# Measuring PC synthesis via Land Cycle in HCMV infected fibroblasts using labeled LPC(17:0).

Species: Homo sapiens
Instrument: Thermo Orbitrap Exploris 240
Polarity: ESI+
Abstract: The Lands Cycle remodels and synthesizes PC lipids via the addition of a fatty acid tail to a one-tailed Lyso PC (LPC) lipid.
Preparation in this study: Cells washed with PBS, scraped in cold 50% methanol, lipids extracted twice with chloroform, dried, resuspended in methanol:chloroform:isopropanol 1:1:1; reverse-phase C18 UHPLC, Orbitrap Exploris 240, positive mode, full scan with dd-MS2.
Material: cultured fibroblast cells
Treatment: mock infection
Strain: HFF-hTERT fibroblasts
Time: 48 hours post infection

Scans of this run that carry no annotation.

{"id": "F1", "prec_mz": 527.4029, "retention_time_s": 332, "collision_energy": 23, "data": [[122.875,35],[133.086,100],[171.173,30],[177.113,72],[199.126,32],[221.139,33],[247.795,26],[342.342,33],[502.181,40]]}

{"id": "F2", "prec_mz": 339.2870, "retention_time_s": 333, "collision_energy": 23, "data": [[97.101,1],[339.287,100]]}

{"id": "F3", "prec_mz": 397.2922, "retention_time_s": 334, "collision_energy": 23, "data": [[71.086,44],[81.070,98],[116.107,34],[127.112,92],[134.118,57],[155.143,100],[199.930,35],[297.057,43]]}

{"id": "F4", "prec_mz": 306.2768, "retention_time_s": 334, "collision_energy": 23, "data": [[56.910,1],[306.277,100]]}

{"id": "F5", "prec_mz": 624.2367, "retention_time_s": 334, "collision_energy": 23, "data": [[106.035,72],[155.106,58],[202.089,100],[270.959,52],[295.104,65],[527.110,52]]}

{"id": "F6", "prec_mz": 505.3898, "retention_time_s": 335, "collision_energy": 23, "data": [[202.089,100],[301.060,90],[417.035,87],[439.819,56],[446.071,62]]}

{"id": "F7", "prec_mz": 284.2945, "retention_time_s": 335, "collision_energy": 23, "data": [[284.295,100]]}

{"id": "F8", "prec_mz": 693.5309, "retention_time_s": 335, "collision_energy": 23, "data": [[173.153,15],[175.133,3],[184.073,100],[185.077,13],[202.089,3],[231.196,4],[233.176,5]]}

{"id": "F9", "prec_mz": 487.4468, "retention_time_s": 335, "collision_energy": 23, "data": [[58.580,98],[61.218,83],[61.657,96],[65.451,86],[69.142,82],[69.457,91],[73.236,100],[104.526,100],[112.090,93],[149.618,92],[352.190,95]]}

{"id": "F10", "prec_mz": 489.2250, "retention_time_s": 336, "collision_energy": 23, "data": [[113.905,3],[276.898,3],[377.189,8],[489.225,100]]}

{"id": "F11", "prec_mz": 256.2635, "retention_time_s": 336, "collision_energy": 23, "data": [[256.263,100]]}

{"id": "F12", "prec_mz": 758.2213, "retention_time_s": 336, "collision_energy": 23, "data": [[149.045,12],[184.073,59],[221.085,14],[225.043,13],[239.095,21],[281.051,32],[299.062,100],[341.018,11],[355.070,38],[359.028,35],[415.038,50],[429.089,55],[503.108,56],[758.223,10]]}

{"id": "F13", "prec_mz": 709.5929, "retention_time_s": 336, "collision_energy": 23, "data": [[184.073,100],[185.077,8],[201.147,6],[207.043,7],[337.199,6],[425.312,8],[507.726,6],[641.402,36],[642.409,9]]}

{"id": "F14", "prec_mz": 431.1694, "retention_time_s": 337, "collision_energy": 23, "data": [[90.977,100],[97.864,9],[111.890,10],[118.959,10],[181.147,8],[301.211,55],[313.104,9],[343.017,10],[361.027,27],[363.180,15],[364.191,9],[364.650,12],[431.168,85]]}

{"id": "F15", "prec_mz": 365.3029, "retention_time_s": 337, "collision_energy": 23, "data": [[64.991,1],[79.058,1],[103.865,1],[130.129,1],[171.807,1],[228.212,1],[228.940,1],[306.056,1],[365.303,100]]}

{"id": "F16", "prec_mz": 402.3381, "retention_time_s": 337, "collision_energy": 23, "data": [[50.935,56],[199.890,69],[219.088,62],[267.268,100],[311.234,63],[315.002,65],[329.244,71],[356.016,60]]}

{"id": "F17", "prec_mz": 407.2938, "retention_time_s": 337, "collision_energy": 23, "data": [[407.294,100]]}

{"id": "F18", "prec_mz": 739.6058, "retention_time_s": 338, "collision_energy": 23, "data": [[164.205,25],[184.074,100],[204.907,26],[220.050,24],[224.092,29],[381.297,31],[399.296,32],[448.160,28],[533.290,29],[556.466,47],[659.317,26],[665.560,64],[680.465,28],[721.588,34]]}

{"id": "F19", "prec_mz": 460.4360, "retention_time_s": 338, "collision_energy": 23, "data": [[158.067,85],[169.050,93],[385.897,100]]}

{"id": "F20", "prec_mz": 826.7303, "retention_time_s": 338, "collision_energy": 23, "data": [[102.128,100]]}

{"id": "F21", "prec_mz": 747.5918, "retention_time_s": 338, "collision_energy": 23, "data": [[184.073,1],[747.591,100]]}

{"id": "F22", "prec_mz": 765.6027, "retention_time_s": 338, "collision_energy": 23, "data": [[184.073,86],[224.860,6],[381.298,22],[407.296,19],[571.638,9],[709.538,7],[747.592,100]]}

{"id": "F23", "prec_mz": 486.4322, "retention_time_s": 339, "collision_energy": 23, "data": [[57.913,75],[102.064,93],[103.067,80],[107.847,100],[107.919,87],[201.036,78],[325.767,82],[447.363,92]]}

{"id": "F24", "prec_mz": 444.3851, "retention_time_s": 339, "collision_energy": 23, "data": [[51.033,15],[136.131,16],[195.772,13],[221.150,13],[264.728,13],[267.268,100],[298.025,16],[323.226,25],[324.229,98],[341.237,33],[342.240,82],[359.029,40],[385.311,28],[398.266,82]]}

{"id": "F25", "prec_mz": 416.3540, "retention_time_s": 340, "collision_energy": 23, "data": [[75.895,100],[132.933,92],[171.961,99],[194.115,96],[309.707,87],[315.080,85],[352.707,99]]}

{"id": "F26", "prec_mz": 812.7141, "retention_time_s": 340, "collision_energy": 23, "data": [[88.112,100],[102.128,4],[184.074,7],[339.289,3],[428.280,7],[429.276,14]]}

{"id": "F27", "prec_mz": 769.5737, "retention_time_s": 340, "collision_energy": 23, "data": [[184.073,1],[267.268,1],[751.608,1],[752.610,5],[769.574,100]]}

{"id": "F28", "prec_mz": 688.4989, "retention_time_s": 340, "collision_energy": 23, "data": [[184.073,49],[227.128,75],[236.262,8],[323.983,8],[357.070,12],[397.222,76],[415.232,67],[422.196,9],[431.086,18],[432.090,8],[433.082,16],[460.188,8],[483.368,100],[653.462,81]]}

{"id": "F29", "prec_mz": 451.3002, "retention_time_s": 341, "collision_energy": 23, "data": [[63.995,1],[383.305,1],[407.293,1],[451.301,100]]}

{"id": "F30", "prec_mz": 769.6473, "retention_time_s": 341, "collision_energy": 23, "data": [[184.073,45],[267.268,22],[752.611,100]]}

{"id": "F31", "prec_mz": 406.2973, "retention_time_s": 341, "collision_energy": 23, "data": [[57.220,1],[83.666,1],[105.198,1],[138.470,1],[198.993,1],[224.780,1],[250.606,1],[346.553,1],[406.297,100]]}

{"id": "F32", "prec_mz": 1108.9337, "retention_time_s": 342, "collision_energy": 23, "data": [[217.191,8],[241.949,9],[334.412,8],[341.306,11],[429.277,22],[607.565,13],[608.568,9],[653.289,9],[706.603,14],[707.599,95],[708.603,21],[800.340,8],[806.638,11],[807.633,100]]}

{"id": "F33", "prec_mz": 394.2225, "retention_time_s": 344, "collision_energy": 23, "data": [[53.981,73],[95.127,79],[103.041,72],[142.979,74],[206.145,100],[378.926,82]]}

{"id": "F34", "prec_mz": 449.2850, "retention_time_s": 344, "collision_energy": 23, "data": [[65.002,100],[67.073,86],[158.170,90],[164.190,87],[257.854,98],[312.925,98],[328.319,91]]}

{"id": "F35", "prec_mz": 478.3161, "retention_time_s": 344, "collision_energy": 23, "data": [[55.034,84],[71.085,76],[116.865,85],[132.979,81],[210.905,100],[246.793,80],[349.413,76]]}

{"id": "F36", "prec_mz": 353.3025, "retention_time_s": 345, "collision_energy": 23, "data": [[114.926,1],[183.990,1],[190.979,1],[253.726,1],[271.053,1],[321.211,1],[353.303,100]]}

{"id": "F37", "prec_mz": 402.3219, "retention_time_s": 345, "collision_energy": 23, "data": [[109.104,62],[228.760,74],[278.915,64],[366.323,65],[384.335,100]]}

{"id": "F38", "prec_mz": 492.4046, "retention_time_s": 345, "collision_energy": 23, "data": [[331.264,66],[368.250,75],[419.316,78],[492.408,100]]}

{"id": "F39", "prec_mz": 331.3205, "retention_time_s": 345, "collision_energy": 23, "data": [[70.406,94],[72.517,100],[83.008,99],[117.183,94],[248.855,92]]}

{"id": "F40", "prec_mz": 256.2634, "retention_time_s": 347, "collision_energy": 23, "data": [[256.263,100]]}

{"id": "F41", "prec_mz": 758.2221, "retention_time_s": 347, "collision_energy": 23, "data": [[149.045,10],[184.073,100],[221.085,14],[239.095,18],[281.051,35],[295.103,10],[299.062,87],[341.018,10],[355.070,40],[359.028,30],[415.037,31],[429.089,59],[503.107,43],[758.223,9]]}

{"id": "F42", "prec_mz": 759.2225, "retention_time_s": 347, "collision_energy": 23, "data": [[184.073,100],[281.052,13],[299.062,35],[300.063,13],[355.070,8],[356.071,11],[359.029,11],[360.029,9],[415.036,10],[416.036,16],[429.088,17],[430.088,17],[503.109,11],[504.106,14]]}

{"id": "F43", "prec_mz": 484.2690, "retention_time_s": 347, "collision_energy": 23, "data": [[56.920,13],[102.973,13],[191.133,13],[258.781,13],[380.677,14],[448.220,13],[459.926,16],[484.274,100]]}

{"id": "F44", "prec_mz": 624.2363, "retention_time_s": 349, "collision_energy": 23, "data": [[184.073,100],[185.077,13],[199.049,14],[202.089,22],[239.094,17],[247.984,14],[251.242,14],[271.859,12],[362.794,13],[400.022,13],[609.968,13]]}

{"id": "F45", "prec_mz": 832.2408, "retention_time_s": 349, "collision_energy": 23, "data": [[91.959,7],[111.084,8],[184.073,63],[221.085,10],[225.043,7],[239.096,11],[279.261,7],[281.052,10],[299.062,24],[326.119,8],[355.070,100],[429.089,14],[583.434,9],[745.469,8]]}

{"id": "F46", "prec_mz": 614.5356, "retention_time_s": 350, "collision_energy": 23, "data": [[84.085,57],[89.060,56],[114.046,44],[206.001,49],[305.872,56],[359.064,100],[466.506,53],[500.429,49],[614.528,57]]}

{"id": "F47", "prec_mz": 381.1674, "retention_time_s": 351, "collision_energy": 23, "data": [[134.064,2],[137.902,3],[139.913,2],[174.859,2],[381.167,100]]}

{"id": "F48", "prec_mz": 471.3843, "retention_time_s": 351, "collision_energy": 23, "data": [[137.857,53],[183.926,60],[237.134,100],[259.901,61],[260.040,59],[331.042,59],[355.235,53],[405.319,94]]}

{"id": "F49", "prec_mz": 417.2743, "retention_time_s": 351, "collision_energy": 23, "data": [[117.918,96],[155.132,83],[284.741,100]]}

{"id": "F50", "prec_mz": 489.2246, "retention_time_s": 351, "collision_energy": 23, "data": [[66.880,3],[130.076,2],[188.852,2],[265.108,2],[299.145,3],[365.182,3],[372.919,2],[373.811,2],[377.189,4],[399.466,2],[418.999,3],[433.251,5],[433.821,2],[489.226,100]]}

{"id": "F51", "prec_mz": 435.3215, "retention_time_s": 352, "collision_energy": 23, "data": [[67.046,83],[88.024,100],[199.064,88],[208.931,88],[228.760,93],[311.686,94],[345.667,95]]}

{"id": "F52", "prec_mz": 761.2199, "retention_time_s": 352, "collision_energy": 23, "data": [[184.073,100],[185.077,5],[299.062,5],[300.062,3],[430.089,3],[742.535,11],[743.542,5]]}

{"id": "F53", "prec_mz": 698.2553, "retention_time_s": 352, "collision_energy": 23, "data": [[74.985,28],[103.953,31],[184.073,100],[202.066,60],[221.084,56],[225.044,34],[239.095,59],[295.103,36],[330.148,31],[369.121,69],[660.823,30]]}

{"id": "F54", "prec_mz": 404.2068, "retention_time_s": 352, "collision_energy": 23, "data": [[53.703,96],[55.603,97],[66.370,96],[68.351,99],[83.484,96],[85.740,90],[88.978,98],[90.788,95],[94.466,92],[142.932,100],[165.450,97]]}

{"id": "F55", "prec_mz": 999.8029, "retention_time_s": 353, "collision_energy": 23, "data": [[115.076,31],[117.091,100],[130.904,16],[175.018,15],[175.133,99],[233.175,43],[291.216,25],[376.243,15],[463.176,16],[598.778,15],[912.777,17]]}

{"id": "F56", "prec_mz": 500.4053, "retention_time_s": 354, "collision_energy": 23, "data": [[112.048,18],[236.831,21],[251.819,23],[387.831,17],[458.396,29],[476.402,100]]}

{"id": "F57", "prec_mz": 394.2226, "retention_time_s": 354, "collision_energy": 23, "data": [[50.065,67],[60.922,67],[209.117,100]]}

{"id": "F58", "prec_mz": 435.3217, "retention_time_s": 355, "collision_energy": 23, "data": [[64.026,84],[71.919,81],[139.825,99],[158.916,78],[242.131,82],[251.747,96],[251.766,100]]}

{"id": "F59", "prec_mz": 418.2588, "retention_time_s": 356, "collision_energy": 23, "data": [[52.436,90],[54.639,81],[63.524,80],[63.891,82],[82.201,82],[190.666,86],[229.309,96],[231.692,94],[303.473,100],[304.285,91]]}

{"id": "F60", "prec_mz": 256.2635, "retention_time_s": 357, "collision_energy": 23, "data": [[256.263,100]]}

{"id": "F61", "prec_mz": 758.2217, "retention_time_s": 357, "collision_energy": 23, "data": [[149.045,8],[167.056,6],[184.073,100],[221.084,15],[239.095,14],[281.051,29],[299.062,75],[355.070,36],[359.028,23],[415.036,33],[429.089,42],[503.107,48],[617.513,17],[758.222,6]]}

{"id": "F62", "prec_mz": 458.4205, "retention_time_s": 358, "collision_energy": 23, "data": [[90.977,33],[230.183,22],[237.079,100],[287.124,26],[377.016,21]]}

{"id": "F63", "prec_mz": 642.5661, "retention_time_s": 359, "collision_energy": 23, "data": [[102.128,43],[157.946,16],[184.073,100],[560.261,18],[594.838,16]]}

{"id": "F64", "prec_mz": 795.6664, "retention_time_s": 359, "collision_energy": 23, "data": [[117.091,31],[117.853,9],[165.854,10],[175.133,24],[184.073,100],[217.124,9],[233.175,21],[268.100,9],[399.945,9],[483.354,20],[675.888,9],[736.465,12]]}

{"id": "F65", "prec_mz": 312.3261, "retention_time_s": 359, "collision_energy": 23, "data": [[311.989,1],[312.326,100]]}

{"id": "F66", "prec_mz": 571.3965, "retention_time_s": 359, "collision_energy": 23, "data": [[79.874,1],[81.013,1],[155.829,1],[228.270,1],[264.757,1],[281.729,1],[307.377,1],[556.550,1],[567.203,1],[571.396,100]]}

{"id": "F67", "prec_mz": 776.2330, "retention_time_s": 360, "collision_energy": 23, "data": [[184.073,100],[758.568,8]]}

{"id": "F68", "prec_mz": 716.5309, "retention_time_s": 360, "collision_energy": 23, "data": [[81.008,14],[109.859,13],[184.073,100],[227.128,20],[256.919,13],[415.235,23],[511.400,20],[575.505,50],[589.081,14],[681.492,48],[708.279,16],[714.879,14],[716.531,19]]}

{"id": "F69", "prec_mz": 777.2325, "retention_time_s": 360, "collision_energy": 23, "data": [[184.073,100],[185.077,6],[758.569,6],[759.569,4]]}

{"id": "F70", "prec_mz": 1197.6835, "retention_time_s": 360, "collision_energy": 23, "data": [[150.167,1],[226.155,1],[236.106,1],[336.066,14],[512.243,1],[520.508,1],[722.554,1],[884.606,12],[885.610,2],[917.154,1],[944.858,1],[1179.673,18],[1180.676,3],[1197.683,100]]}

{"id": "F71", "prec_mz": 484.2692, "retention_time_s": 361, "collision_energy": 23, "data": [[98.074,10],[115.954,10],[156.079,10],[230.171,10],[272.295,9],[279.269,11],[423.102,11],[458.356,10],[484.275,100]]}

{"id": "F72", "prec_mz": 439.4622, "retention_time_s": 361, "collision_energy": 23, "data": [[132.137,95],[180.854,92],[209.050,100],[248.746,94]]}

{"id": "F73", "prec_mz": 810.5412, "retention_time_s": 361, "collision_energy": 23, "data": [[184.073,100],[751.493,4],[810.540,37]]}

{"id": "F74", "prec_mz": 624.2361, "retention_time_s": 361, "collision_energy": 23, "data": [[69.970,87],[74.991,73],[125.876,100],[134.152,85],[152.050,84],[195.068,93],[204.965,76]]}

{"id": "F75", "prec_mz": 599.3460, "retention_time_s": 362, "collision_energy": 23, "data": [[181.191,11],[314.084,83],[388.424,11],[581.215,12],[590.341,20],[590.842,24],[599.346,100]]}

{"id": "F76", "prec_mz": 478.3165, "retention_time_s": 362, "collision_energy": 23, "data": [[51.955,82],[243.800,100],[346.727,92]]}

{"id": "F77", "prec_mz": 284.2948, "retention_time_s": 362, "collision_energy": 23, "data": [[284.295,100]]}

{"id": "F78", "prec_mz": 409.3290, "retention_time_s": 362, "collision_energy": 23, "data": [[117.857,1],[268.906,1],[300.734,1],[409.328,100]]}

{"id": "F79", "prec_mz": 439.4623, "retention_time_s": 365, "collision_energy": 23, "data": [[76.966,70],[86.122,71],[97.924,86],[126.151,77],[165.214,69],[208.230,73],[265.085,63],[365.183,100],[413.911,71]]}

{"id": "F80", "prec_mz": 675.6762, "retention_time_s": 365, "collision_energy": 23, "data": [[184.073,100],[185.077,13],[321.314,7],[338.343,27]]}

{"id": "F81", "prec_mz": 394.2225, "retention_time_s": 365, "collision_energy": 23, "data": [[53.058,97],[127.003,94],[223.019,100]]}

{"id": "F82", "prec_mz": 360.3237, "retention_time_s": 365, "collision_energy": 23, "data": [[360.324,100]]}

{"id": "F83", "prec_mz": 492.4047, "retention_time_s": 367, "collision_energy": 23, "data": [[187.036,65],[258.300,55],[296.901,69],[301.027,69],[492.405,100]]}

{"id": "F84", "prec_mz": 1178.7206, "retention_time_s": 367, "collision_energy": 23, "data": [[168.862,4],[195.829,3],[349.884,3],[477.771,4],[483.255,3],[563.429,5],[862.006,3],[886.623,29],[887.626,100],[888.625,4],[1178.724,80]]}

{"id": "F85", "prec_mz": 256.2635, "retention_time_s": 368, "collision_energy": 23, "data": [[256.263,100]]}

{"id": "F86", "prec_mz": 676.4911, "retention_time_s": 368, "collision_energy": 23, "data": [[184.073,100],[676.490,19]]}

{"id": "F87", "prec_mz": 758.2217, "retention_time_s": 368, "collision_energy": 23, "data": [[149.045,11],[184.073,65],[221.085,15],[239.095,19],[281.051,28],[295.104,9],[299.062,100],[341.018,12],[355.069,44],[359.029,33],[415.037,34],[429.089,62],[503.107,52],[617.515,21]]}

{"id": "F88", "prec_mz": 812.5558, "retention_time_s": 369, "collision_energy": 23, "data": [[184.073,100],[207.999,5],[629.511,8],[753.503,9],[812.559,34]]}

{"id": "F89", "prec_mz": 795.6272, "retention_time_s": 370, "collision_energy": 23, "data": [[184.073,100],[471.230,3],[613.480,3],[737.476,12],[777.617,9],[795.627,35]]}

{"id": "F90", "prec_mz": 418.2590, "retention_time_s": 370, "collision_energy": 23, "data": [[61.013,80],[71.089,100],[81.890,91],[81.924,88],[84.983,82],[110.147,85],[137.983,93],[418.261,92]]}

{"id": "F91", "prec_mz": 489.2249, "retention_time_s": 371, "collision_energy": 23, "data": [[114.908,3],[377.188,60],[400.986,2],[418.995,4],[433.250,76],[489.225,100]]}
